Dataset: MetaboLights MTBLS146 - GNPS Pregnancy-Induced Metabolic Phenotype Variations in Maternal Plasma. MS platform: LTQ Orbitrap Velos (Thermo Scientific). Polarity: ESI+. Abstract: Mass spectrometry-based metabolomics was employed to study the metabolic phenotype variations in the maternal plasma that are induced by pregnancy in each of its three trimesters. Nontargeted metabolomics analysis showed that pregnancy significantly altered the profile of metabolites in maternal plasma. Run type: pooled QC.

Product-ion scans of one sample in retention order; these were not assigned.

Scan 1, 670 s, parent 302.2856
103.0825|38
104.0823|143
131.1069|68
132.1066|455
141.0469|36
150.0847|37
155.1095|45
158.1179|42
173.1050|121
183.1408|221
201.1223|999
202.1087|389
219.1618|33
220.2306|44
228.2212|99
246.2561|175
285.2330|266

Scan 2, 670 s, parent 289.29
88.1178|999
89.1178|42
107.1019|102
226.2787|103
271.3200|759

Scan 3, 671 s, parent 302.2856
104.1039|131
115.0974|34
131.1424|50
132.1167|368
141.1347|36
155.1227|42
159.1452|34
173.1489|129
183.1523|209
201.1712|999
202.1245|346
219.1553|33
220.2095|47
228.2380|81
246.2499|168
285.2569|243

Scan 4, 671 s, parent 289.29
89.1057|43
102.1382|350
106.1421|999
107.1444|97
245.2997|60

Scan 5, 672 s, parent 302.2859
103.1176|46
104.0886|133
115.0903|37
131.1503|78
132.1214|435
141.1364|40
150.1196|35
155.1454|54
158.1436|51
159.0987|30
173.1410|105
183.1472|232
201.1476|999
202.1430|390
219.1281|36
220.1850|42
228.2350|89
246.2499|184
285.2327|134

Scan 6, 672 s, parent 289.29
115.0596|67
118.1185|745
174.1760|70
187.2354|158
188.1408|286
197.1937|96
202.2443|999
228.2401|90
257.1476|204
259.2918|56
272.1457|401

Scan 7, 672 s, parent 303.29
115.1381|60
132.1384|999
133.1026|74
141.1821|69
150.1351|86
155.1596|87
158.1872|157
159.1664|64
173.1580|236
174.1626|30
176.1950|106
183.1797|360
184.1800|80
202.1903|539
203.1110|67
219.1470|47
220.1761|77
228.2207|155
246.2415|275

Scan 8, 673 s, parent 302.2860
103.1243|78
104.0839|212
115.1330|39
129.0895|31
131.1313|139
132.1326|659
141.1283|38
150.1174|52
155.1250|53
158.1584|92
159.1358|31
173.1596|132
176.1567|62
183.1599|228
201.1589|999
202.1341|452
219.1516|31
220.1675|46
228.2704|102
246.2905|178
285.2371|91

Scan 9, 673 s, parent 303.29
131.1742|246
132.1445|963
133.0980|63
141.1473|51
150.1323|83
155.1571|60
158.1636|153
159.1610|53
170.2157|34
173.1678|144
176.1731|105
183.1722|244
184.1769|53
201.1694|999
202.1343|520
203.1460|39
219.1705|34
220.2060|50
228.2241|94
246.2675|179

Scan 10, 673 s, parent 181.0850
79.0815|55
93.0920|92
95.1178|99
107.1136|86
121.1207|71
123.0843|34
135.1014|215
139.0559|487
145.1443|34
149.0222|61
153.0642|915
163.0376|999

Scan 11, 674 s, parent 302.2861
90.0845|30
103.1170|113
104.0747|273
115.1038|37
131.1122|204
132.0907|755
141.0991|40
150.0847|73
155.1082|56
158.1329|110
159.0730|34
173.1122|137
176.1410|93
183.1289|227
201.1469|999
202.1329|431
220.1719|50
228.2223|105
246.2508|169
285.2687|60

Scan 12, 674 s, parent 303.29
115.1333|34
132.1186|999
133.1030|78
141.1461|40
150.1297|84
155.1574|45
158.1591|182
159.1283|47
170.2021|41
173.1675|120
176.1496|117
183.1669|197
184.1541|46
201.1811|833
202.1273|475
203.1047|39
220.1826|42
228.2341|73
246.2434|149

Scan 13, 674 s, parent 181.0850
79.0690|46
93.1017|110
95.1272|68
107.1097|74
109.1227|53
121.0698|73
123.1320|45
135.1096|193
137.1337|47
139.0545|438
149.0505|47
153.0346|964
163.0660|999

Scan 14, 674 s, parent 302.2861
90.0767|39
103.1096|128
104.0985|323
131.0948|234
132.1060|922
141.0923|36
150.1131|89
159.1794|30
170.2102|33
173.1548|137
176.1445|105
183.1167|208
201.1490|999
202.1600|428
219.1021|31
220.1797|49
228.2430|100
285.3336|53

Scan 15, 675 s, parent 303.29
132.1389|999
133.1319|86
141.1633|33
150.1368|75
155.1807|38
158.1745|159
159.1506|42
173.1624|95
176.1444|122
183.1758|172
184.1537|43
201.1625|687
202.1526|391
203.1382|43
228.2115|67
246.2551|108

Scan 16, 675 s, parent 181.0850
79.0624|61
93.1054|79
95.1287|92
107.0924|68
111.1451|33
121.0632|96
135.1000|190
137.1076|40
139.0408|438
149.0072|61
153.0496|908
153.9944|31
163.0601|999
164.0622|31

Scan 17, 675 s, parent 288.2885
88.1061|618
90.0807|270
102.1094|565
106.1360|976
115.0604|43
118.0940|657
129.0668|37
131.1114|117
136.0876|43
144.1059|217
157.1921|32
162.1448|63
170.1001|47
173.1666|104
183.1131|205
188.1582|765
201.1757|999
206.2414|68
214.2489|335
219.2454|30

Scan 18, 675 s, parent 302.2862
90.0694|35
103.0906|128
104.0991|335
115.0846|34
131.1221|257
132.0852|999
150.0987|77
155.1161|50
158.1328|158
159.1969|31
170.1957|33
173.1428|131
176.1476|123
183.1606|217
201.1610|956
202.1467|458
219.1874|34
220.1819|40
228.2379|93
246.2947|181
285.2795|57

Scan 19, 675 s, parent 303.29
132.1392|999
133.1278|109
141.1861|31
150.1502|86
155.1910|37
158.1860|169
159.1888|42
173.1940|82
176.1801|132
183.1913|150
184.1924|42
201.1859|628
202.1787|411
203.1858|51
220.2340|32
246.2828|102

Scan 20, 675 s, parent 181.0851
93.1023|99
95.0987|89
107.1182|58
109.1101|45
111.1254|31
135.0872|215
139.0641|505
145.0526|44
149.0702|48
153.0757|978
163.0394|999
164.0458|40

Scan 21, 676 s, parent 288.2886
88.0856|102
90.0377|65
102.1016|95
106.1193|157
118.0983|146
144.1481|43
183.1272|51
188.1128|177
201.1416|252
214.2128|84
244.2606|70
270.3186|999
271.3028|49

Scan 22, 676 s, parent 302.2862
90.0700|34
103.0923|147
104.0960|332
115.1142|31
131.1152|287
132.1014|999
150.1094|84
155.1417|43
158.1357|175
159.1900|31
173.1175|128
176.1252|125
183.1447|208
201.1708|962
202.1744|467
219.1969|30
220.2249|37
228.2538|97
246.2647|158
285.2212|31

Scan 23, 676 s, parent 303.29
90.1035|32
104.1434|348
105.1363|33
131.1642|268
132.1147|999
133.0987|90
141.1607|30
150.1264|80
155.1526|33
158.1741|166
159.1369|49
170.2114|36
173.1194|93
176.1335|118
183.1475|141
184.1617|43
201.1715|645
202.1513|406
203.1524|46
220.1794|33
228.2597|58
246.2908|115

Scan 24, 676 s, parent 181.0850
93.1079|91
95.1026|82
107.1238|73
111.0716|45
121.1011|66
123.1338|31
135.0875|200
137.1163|41
139.0475|431
145.0293|34
148.9758|74
153.0684|900
154.1852|45
163.0482|999
164.1288|46

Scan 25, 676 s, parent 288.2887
88.1243|252
90.1159|278
102.1283|295
115.0820|44
118.1215|672
131.1256|109
141.1779|33
144.1601|194
162.1531|36
173.1858|102
183.1938|200
188.1894|721
201.1938|999
206.1213|92
214.2301|382
232.2917|95

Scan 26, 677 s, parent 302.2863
103.0843|160
104.0831|362
115.0542|32
131.0972|303
132.0865|999
141.1158|37
150.0896|90
155.1659|46
158.1338|175
159.1650|36
170.1591|35
173.1054|137
176.1222|140
183.1231|184
201.1228|951
202.1113|447
219.1671|37
220.1681|46
228.2014|103
246.2682|152
284.3177|32

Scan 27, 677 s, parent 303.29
90.1140|34
104.1350|368
105.1316|31
132.1183|999
133.0771|98
150.1449|82
158.1686|164
159.1492|45
173.1481|72
176.1746|127
183.1803|138
184.1667|41
201.1686|577
202.1503|362
203.1598|45
220.1991|30
228.2562|61
246.2682|95
284.3539|41

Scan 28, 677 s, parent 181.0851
95.1072|73
113.0604|32
121.1634|74
135.1186|213
136.1675|34
139.0935|426
145.1369|35
149.0354|103
153.0679|999
163.1178|987

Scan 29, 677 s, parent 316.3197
106.1370|999
118.0690|32
146.1037|116
158.1393|44
215.1980|88
216.1872|80
228.2314|60
254.3136|31

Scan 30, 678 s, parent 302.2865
103.1048|134
104.0863|328
115.1402|31
131.1143|231
132.1217|999
150.1051|95
155.1469|35
158.1833|166
159.1203|35
170.2141|32
173.1221|103
176.1442|135
183.1459|173
201.1658|815
202.1458|370
220.2033|44
228.2224|62
246.2871|149
258.3238|33
284.3494|32

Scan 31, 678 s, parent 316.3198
106.1124|999
146.0542|70
215.1837|61
216.1753|51
228.2289|39
254.3020|37
298.3716|418
299.2442|31

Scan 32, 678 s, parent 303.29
103.1230|135
104.1167|341
105.0704|40
131.1629|262
132.1326|999
133.0866|110
150.1136|79
158.1638|165
159.1281|45
170.2117|34
173.1486|65
176.1422|112
183.1273|110
184.1134|44
201.1490|504
202.1507|340
203.1191|42
220.1994|30
228.2272|48
246.2555|79
284.3467|34

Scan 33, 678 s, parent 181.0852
79.0528|37
93.1288|81
95.0857|79
107.0990|54
135.1031|188
137.1219|48
139.0705|433
149.0043|124
153.0722|827
154.0096|34
163.0999|999

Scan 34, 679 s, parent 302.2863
103.0703|152
104.0777|344
131.1164|289
132.0887|999
141.1692|34
150.1325|76
155.1047|36
158.1102|188
173.1826|103
176.1374|124
183.1528|160
201.1292|719
202.1206|346
220.1924|37
228.2431|74
246.2489|140
284.2939|38

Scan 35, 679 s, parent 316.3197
106.1172|999
146.1479|57
215.1841|40
216.2302|41
228.2702|37

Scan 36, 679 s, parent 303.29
90.1000|31
103.1135|153
104.1205|364
105.0850|35
116.1362|31
131.1410|275
132.1122|999
133.0972|108
150.0645|79
158.1455|173
159.1348|46
170.2079|42
173.1159|57
176.1119|114
183.1610|105
184.1348|36
201.1318|469
202.1183|330
203.1136|44
228.1986|47
246.2806|85
284.3492|53

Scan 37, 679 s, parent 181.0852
79.0873|56
93.1081|84
107.1450|75
109.1131|40
112.9909|41
121.0923|79
135.1075|230
137.1709|47
139.0840|385
145.0771|37
149.0916|194
153.0177|794
163.1091|999

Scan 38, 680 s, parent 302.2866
103.1069|145
104.1097|342
131.1153|273
132.1001|999
141.1589|37
150.1096|88
155.1233|38
158.1526|146
173.1269|116
176.1396|142
183.1666|172
201.1815|745
202.1504|350
228.2249|72
246.2820|107
284.3412|53

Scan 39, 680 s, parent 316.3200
102.1334|63
106.1152|999
146.0998|61
215.1883|31
255.3206|30
299.3492|61

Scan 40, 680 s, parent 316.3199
106.1463|999
146.1161|30
216.1768|38
